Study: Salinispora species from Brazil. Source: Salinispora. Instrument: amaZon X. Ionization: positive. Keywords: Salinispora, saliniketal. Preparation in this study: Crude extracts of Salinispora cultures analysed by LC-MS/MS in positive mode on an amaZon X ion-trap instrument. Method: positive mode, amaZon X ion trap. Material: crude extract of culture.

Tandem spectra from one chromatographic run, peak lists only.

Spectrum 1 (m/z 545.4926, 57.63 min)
mass = 419.2707 293.1181 420.2455 333.1907 347.1527 334.1708 294.1478
rel_int = 100 40 21 8 7 6 5

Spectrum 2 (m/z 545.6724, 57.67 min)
mass = 419.2715 293.1119 420.2548 333.1481 347.1506 294.1899
rel_int = 100 31 18 7 7 4

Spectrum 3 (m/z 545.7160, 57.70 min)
mass = 419.2859 293.0863 420.2575 333.1255 349.1880 334.1318 375.1987
rel_int = 100 32 30 16 5 5 4

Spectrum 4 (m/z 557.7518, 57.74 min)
mass = 553.3875 553.9515 554.8435 305.1651 539.5464 451.2114 419.1172 554.3700 511.3361 513.4465 371.1170 420.8361 514.2737 303.9946 287.0861 423.3359 415.0545 433.2734
rel_int = 100 44 29 29 26 18 16 15 15 14 12 11 8 7 7 6 5 5

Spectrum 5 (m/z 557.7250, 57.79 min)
mass = 542.0301 305.1375 514.5413 539.3625 329.1171 457.2420 470.2416 262.1481 554.5531 513.3353 452.3673 372.1149 521.5206
rel_int = 100 99 80 42 24 23 20 16 16 15 14 10 9

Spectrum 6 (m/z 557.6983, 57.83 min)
mass = 513.4161 476.2423 305.0507 369.2733 554.3993 553.8985 539.4310 479.2425 457.3983 413.3044 537.8668 224.8042 275.0844 384.0309 386.3669 375.1161 242.8645 553.4932
rel_int = 100 79 71 71 62 47 45 43 42 36 26 22 20 17 14 12 9 8

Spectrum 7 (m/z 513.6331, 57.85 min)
mass = 511.4182 425.3027 509.8985 495.3149 405.2890 327.2657 477.3356 313.1484 470.3319 352.2733 278.2104 445.0236 358.7430 309.9611 445.8672 375.0546 286.9606 221.0859
rel_int = 100 29 26 21 20 18 17 16 15 14 13 10 10 10 10 8 6 6

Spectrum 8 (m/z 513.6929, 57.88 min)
mass = 511.3698 451.3986 510.3362 437.3052 445.8810 256.0231 424.3364 327.2171 252.1171 261.0854 245.0855 467.1484 469.2749 454.0856 385.2732 482.3668 352.3047 369.3037
rel_int = 100 68 53 37 37 33 33 32 31 26 24 22 21 21 16 13 13 12

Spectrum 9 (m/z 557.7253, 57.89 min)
mass = 553.3639 553.8716 554.3961 513.3385 554.9449 514.4606 429.2736
rel_int = 100 67 25 12 11 5 4

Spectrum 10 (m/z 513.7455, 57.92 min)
mass = 327.1114 511.4178 469.3070 427.3361 495.5236 467.9926 389.2421 261.1486 510.3788 367.2114 446.0148 357.2398 483.3341
rel_int = 100 73 61 41 40 35 31 31 23 9 8 7 5

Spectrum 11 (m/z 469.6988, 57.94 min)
mass = 401.1866 365.0266 283.1147 325.2156 467.7019 226.9214 446.7427 453.7462 285.1364 239.8977 467.3702 465.3998 333.8977 400.2734 410.4919 401.9661 311.0546 265.8390
rel_int = 100 30 29 26 25 21 21 21 19 19 19 16 14 14 13 13 13 12

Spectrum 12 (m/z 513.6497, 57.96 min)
mass = 495.4259 511.3507 411.0855 262.0229 260.9674 469.3359 470.4048 438.0548 429.1799 260.0858 383.1805 453.2421 445.9171 378.0858 448.2734 508.3983 496.3666 301.2112
rel_int = 100 58 42 38 36 26 25 24 21 20 17 17 15 15 14 13 12 8

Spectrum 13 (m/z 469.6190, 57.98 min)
mass = 451.3752 401.0829 325.2359 401.9307 265.7972 466.2769 434.3983 432.1172 283.1097 409.1799 230.0862 265.9662 397.4294 401.3048 311.0557 243.0231 430.4003 431.1486
rel_int = 100 85 78 40 39 32 19 19 18 17 16 15 13 13 11 11 11 10

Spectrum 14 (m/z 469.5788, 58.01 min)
mass = 290.3047 423.0544 401.1171 340.1796 451.2117 283.1301 426.3029
rel_int = 100 54 52 36 22 11 10

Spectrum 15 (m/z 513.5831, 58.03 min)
mass = 510.8379 469.3769 510.3300 274.2104 345.2108 493.2109 511.2983 261.0855 445.4303 331.2734 327.1732 441.3352 280.1481 510.6072 333.2735 437.3184 272.0547 494.1786
rel_int = 100 98 58 51 39 39 38 35 33 32 25 23 18 17 17 16 14 14

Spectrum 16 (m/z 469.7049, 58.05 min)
mass = 401.2447 451.4319 385.1184 242.2094 243.1791
rel_int = 100 77 42 24 13

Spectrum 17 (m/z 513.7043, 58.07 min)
mass = 476.3359 490.2740 491.9310 327.1840 437.2417 477.2427 496.4294 385.2735 469.3998 468.2733 511.3352 393.1788 486.1480 243.0538 331.0856 371.9916 255.1761 317.1173
rel_int = 100 50 49 47 46 45 35 31 31 31 24 15 15 13 13 13 13 11

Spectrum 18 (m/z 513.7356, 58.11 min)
mass = 511.4024 509.3053 510.3268 445.1724 440.3045 327.2780 300.2424 465.2747 309.9108 444.1794 409.2451 266.8030 241.9284 509.5496 406.2410 379.0236 261.1093 496.3633
rel_int = 100 62 53 42 32 26 25 23 19 16 14 14 14 13 13 12 12 10

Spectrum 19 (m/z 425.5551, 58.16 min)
mass = 365.1286 357.1306 289.1802 309.0829 353.2734 407.2926 306.0547 313.1173 271.0862 220.9606 358.1077 352.3669 370.1794 396.0546 322.9935 270.2109 354.3046 366.2108
rel_int = 100 49 40 33 30 26 16 16 13 13 12 11 8 8 8 7 7 7

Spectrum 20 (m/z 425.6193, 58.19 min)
mass = 365.2062 337.2107 357.0253 282.0551 357.2149 326.9297 281.2109 313.2108 408.3336
rel_int = 100 56 48 36 32 13 10 7 5

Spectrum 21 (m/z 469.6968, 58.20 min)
mass = 401.1684 406.1501 450.4297 425.2131 265.9323 401.4709 231.1485 283.1793 276.0861 375.2731 410.4925 361.1484 451.1796 409.3983 467.5219 284.1765 402.3978 323.2089
rel_int = 100 47 32 31 30 26 20 17 15 14 13 13 12 11 10 10 8 7

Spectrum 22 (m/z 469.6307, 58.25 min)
mass = 324.1485 401.1182 412.3356 265.9293 265.0542 283.1796 453.2728 336.2733 345.0831 404.1501 401.9606 311.9911 297.0219 299.0206 399.9891 435.1796
rel_int = 100 97 89 79 60 55 49 45 34 23 20 16 15 8 6 4

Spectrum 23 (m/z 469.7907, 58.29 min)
mass = 402.0886 451.3495 366.2733 401.1246 282.9971 253.9919 283.2068 299.1329 294.8397 203.1168 443.3367 425.4079 429.4920 313.0543 438.2105 271.2418 466.8078 265.8778
rel_int = 100 77 54 45 41 39 35 34 33 30 27 27 25 24 22 22 21 20

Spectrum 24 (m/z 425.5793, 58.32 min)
mass = 365.1743 357.0864 219.9767 393.1525 288.8971 290.0826
rel_int = 100 61 17 15 6 5

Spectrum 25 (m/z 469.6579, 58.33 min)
mass = 265.9472 401.0955 299.2108 402.0895 259.1171 334.0182 355.3976 263.1168 326.2558 398.2730 325.1472 303.1799 452.3674 258.1789 257.1481 252.9297 423.1158 215.1786
rel_int = 100 60 46 38 23 22 19 17 15 13 12 11 11 11 10 7 5 5

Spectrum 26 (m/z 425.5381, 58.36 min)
mass = 365.1765 357.0520 369.0858 239.0232 397.1481 327.1480 354.2731 277.2735 313.1171 366.0595 379.1476 407.2730
rel_int = 100 35 24 13 11 9 9 9 8 7 6 5

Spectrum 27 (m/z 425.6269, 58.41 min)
mass = 365.1037 357.1025 231.1170 365.2686 406.1484 300.1172 407.8360 313.1170 289.1482 366.1350 325.0855 309.2228 358.2178 357.9923 287.1786 281.1152 326.2864 274.0835
rel_int = 100 91 33 29 25 23 22 18 16 16 15 14 13 12 10 10 10 7

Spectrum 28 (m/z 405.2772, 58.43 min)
mass = 335.1782 293.0943 321.2662 369.1483 386.1794 244.2423 333.0853 363.1172 292.0546 236.0540 347.2415 349.2468 263.0544
rel_int = 100 38 32 15 11 9 9 7 7 6 5 5 4

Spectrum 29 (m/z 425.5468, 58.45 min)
mass = 365.1348 357.1493 321.2736 253.0231 313.1716 366.3115 390.0861 389.1175 251.0543 383.3674 243.1475
rel_int = 100 60 18 17 11 10 8 7 6 5 5

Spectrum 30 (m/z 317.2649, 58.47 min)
mass = 272.2097 306.0231 249.1156
rel_int = 100 74 35

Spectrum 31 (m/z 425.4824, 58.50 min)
mass = 365.2086 357.0920 366.1318 281.0505 358.1291 412.1185 309.1293 367.1175 202.9296 349.0542 389.1843 397.3044 271.2106 313.0550
rel_int = 100 49 25 21 18 15 13 12 8 8 7 7 7 6

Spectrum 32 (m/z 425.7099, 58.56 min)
mass = 365.1498 357.0740 358.0760 327.0105 366.1111 369.1295 368.1795 366.3265 327.2024 314.1795
rel_int = 100 49 33 14 9 8 7 6 6 5

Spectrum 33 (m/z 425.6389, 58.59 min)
mass = 365.1935 357.1285 366.1938 280.9657 358.1049 282.0858 387.3359
rel_int = 100 48 13 10 6 6 5

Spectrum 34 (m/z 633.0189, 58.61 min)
mass = 611.4434 611.8955 612.4055
rel_int = 100 65 20

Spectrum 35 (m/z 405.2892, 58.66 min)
mass = 335.1794 293.1257 359.1170 238.0857 321.2731 336.8983 334.2729 372.2725 294.0222 236.0576 269.9288 344.9888 288.9280
rel_int = 100 58 47 42 41 41 25 16 15 14 11 6 5

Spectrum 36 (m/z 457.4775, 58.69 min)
mass = 313.1743 261.0572 369.2295 439.3359 389.1976 411.3244 388.9437 343.2801 314.2383 275.0547 313.3446 373.1478 397.3042 399.3060 319.2732 370.1799 401.1794
rel_int = 100 58 41 21 19 17 13 13 11 9 8 7 6 5 5 5 4

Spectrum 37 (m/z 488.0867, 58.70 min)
mass = 305.1218 445.2458 306.1052 441.3687 466.1797 420.8834 367.1997 419.1886 429.2596 424.8670 270.1170 371.2465 415.4499 451.2434 397.2420 346.2733 403.2072 350.9919
rel_int = 100 29 21 15 10 9 8 7 7 6 6 6 6 6 5 5 5 5

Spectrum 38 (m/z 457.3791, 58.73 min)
mass = 313.1069 369.2331 261.0780 343.1617 411.3073 438.3492 388.1774 389.0924 327.2709 412.4420 399.2907 274.9303
rel_int = 100 37 30 23 13 9 7 5 5 4 4 4

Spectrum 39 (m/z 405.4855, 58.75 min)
mass = 293.1355 335.2506 321.2262 301.0547 317.0547 289.1167 314.1169 359.1600 235.0233 331.1168 292.2104 226.9293 315.2104 367.1796 360.3362 336.1882 294.1436 334.2422
rel_int = 100 75 34 12 11 11 10 9 9 9 9 8 8 7 6 5 5 5

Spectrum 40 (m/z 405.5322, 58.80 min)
mass = 335.2132 387.2384 359.1187 364.3046 277.1172 293.0411 294.0234 336.3042 382.0853 387.4224 321.1421 294.2892 388.2393 290.0853 233.1167 222.9903 235.0204
rel_int = 100 96 73 61 39 32 32 31 31 30 19 12 9 9 7 5 4

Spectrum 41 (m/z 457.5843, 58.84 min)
mass = 313.1332 369.2134 411.2803 261.1397 389.0665 429.2735 275.1168 314.1404 440.2938 413.2424 399.2842 250.1791 345.3050 275.9919 315.1789 388.8109
rel_int = 100 77 22 17 16 14 9 9 8 7 6 6 5 5 5 4

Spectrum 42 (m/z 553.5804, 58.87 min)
mass = 535.4375 507.2848 509.3939 426.1773 397.2115 549.3171 543.9897 330.9920 417.3261 314.1169 287.0898 409.2106 464.3045 526.2420 326.1479 203.0856 327.1883 417.8356
rel_int = 100 91 59 57 56 54 53 51 47 33 33 32 31 28 28 27 27 27

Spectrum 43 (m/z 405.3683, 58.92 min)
mass = 335.2000 293.1191 322.1467 321.1169 225.1792 277.1793 347.1168 387.3355 330.9608 239.0227
rel_int = 100 50 28 20 19 18 9 9 6 4

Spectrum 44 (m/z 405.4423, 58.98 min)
mass = 293.1678 335.1889 321.1895 360.3275 359.0543 294.1167 319.1483 336.2734 215.1169 277.1483 257.2108
rel_int = 100 77 60 46 30 27 27 20 14 13 10

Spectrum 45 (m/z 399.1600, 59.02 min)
mass = 314.1075 296.1469 369.1479 299.1629 268.0265 239.9431 267.1437 217.1066 297.0856 240.1755 230.1168 253.0230 383.3672 234.0776 252.1761 370.1484 315.2318 241.1438
rel_int = 100 90 64 54 48 30 30 29 26 24 22 19 17 14 12 12 11 11

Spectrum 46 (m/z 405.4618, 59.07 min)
mass = 335.1846 293.1301 321.2493 277.0857 288.1792 269.0474 265.0234 347.2740 278.1173 360.2321 239.1484 235.0235 388.2732 337.9921 289.1164 359.1734
rel_int = 100 77 30 14 12 11 8 7 7 6 6 6 5 5 4 4

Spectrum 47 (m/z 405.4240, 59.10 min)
mass = 335.1741 293.1358 294.1415 388.2732 387.1562 268.8987 321.1503 345.1482 336.1694 359.1573 322.1418 277.1627 295.0855 267.8978 317.0231 302.2126 331.2113 223.0537
rel_int = 100 65 45 34 33 20 20 16 16 14 13 12 12 11 11 10 10 7

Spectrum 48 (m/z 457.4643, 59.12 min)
mass = 313.1258 369.2200 261.1051 389.0646 351.2401 411.2581 314.1967 364.2110 426.3560 352.2734 371.1827 262.1166 442.4296 328.2109 373.0855 259.1169 337.3046 298.1172
rel_int = 100 41 35 13 11 9 8 6 6 6 5 5 5 5 4 4 4 4

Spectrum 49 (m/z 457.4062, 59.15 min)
mass = 313.1695 369.2184 261.0380 389.1996 410.4610 217.0256 370.2115 440.3170 314.1517 239.1481 343.2334 327.2939 220.1177 412.2276 262.1413 319.0859 275.0006
rel_int = 100 36 18 11 11 9 9 8 7 7 7 6 5 5 4 4 4

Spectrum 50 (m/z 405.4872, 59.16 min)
mass = 335.1845 293.1283 321.1953 369.3187 370.1190 359.2610 277.0400 387.3047 388.3986 301.0857 274.1796
rel_int = 100 60 25 19 10 8 7 6 6 4 4

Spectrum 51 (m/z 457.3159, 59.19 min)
mass = 313.1422 369.2444 261.0966 262.1277 411.3396 389.0951 370.1924 423.2134 396.3984 314.0162 371.1295 412.3446 424.4150 440.2259 447.3057 404.2421 251.0858 418.1796
rel_int = 100 35 28 14 12 11 10 9 8 7 7 7 7 6 6 5 5 5

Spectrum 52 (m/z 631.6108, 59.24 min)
mass = 611.4006 611.9224 628.1259 627.0598 505.2912 628.3447 627.9072 609.1253 418.2422 554.3672 628.7756
rel_int = 100 39 7 7 7 6 6 6 5 5 4

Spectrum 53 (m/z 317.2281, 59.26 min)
mass = 248.7729 217.1157 232.9233
rel_int = 100 61 9

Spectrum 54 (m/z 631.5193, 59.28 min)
mass = 611.4097 611.9248 609.4479 626.9564 628.2332 574.3715 505.4168 627.4849 444.4296 581.3707 584.9297 598.3059 621.3755 256.9297 628.9000
rel_int = 100 18 16 11 8 7 6 5 5 5 5 5 5 5 4

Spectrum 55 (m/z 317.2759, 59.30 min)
mass = 209.9291 298.1172 261.0539 248.8954 255.1135 289.0833
rel_int = 100 39 24 16 16 11

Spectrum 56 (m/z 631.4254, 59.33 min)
mass = 611.3895 611.9387 627.4556 628.1432 608.7158 609.4025 545.4260 466.3044 309.9606 375.3052 505.3676 596.9312 340.9301 626.9355 603.3374 629.8693 447.3448 351.9295
rel_int = 100 55 40 30 22 22 18 16 16 13 13 12 12 12 8 7 7 7

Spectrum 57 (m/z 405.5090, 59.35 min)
mass = 293.1850 335.2620 239.9608 263.0855 277.0963 364.3672 359.0838 322.2518 252.8355 221.0548 291.1630 321.0896 346.0846 387.4152 369.1462
rel_int = 100 91 25 21 19 18 17 16 13 10 8 7 5 5 4

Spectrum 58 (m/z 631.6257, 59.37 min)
mass = 611.4167 628.1066 505.3471 611.8842 561.4932 628.4093 233.1171 545.3998 434.2422 608.7764 629.3448 462.2120 553.3049 541.4946 241.0174
rel_int = 100 27 13 10 10 9 8 6 6 5 5 5 5 5 4

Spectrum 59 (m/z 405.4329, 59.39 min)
mass = 293.1340 335.1978 336.1654 377.1795 359.0818 387.4182 216.0544 370.3361 385.1172 277.0550 217.0818 257.9922 345.1068 320.9920 223.0233 221.1170 256.0859 266.1169
rel_int = 100 99 89 65 56 44 28 26 23 22 20 19 17 16 15 13 12 11

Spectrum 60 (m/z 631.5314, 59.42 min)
mass = 611.3921 627.3904 609.0873 540.3927 596.0584 617.5253 515.8679 600.7445 628.2770 577.8051 519.2422 528.3672 515.3174 493.1870 215.0439 443.3669 545.4026 505.3008
rel_int = 100 45 37 21 21 21 19 17 16 15 15 15 14 13 13 12 12 12
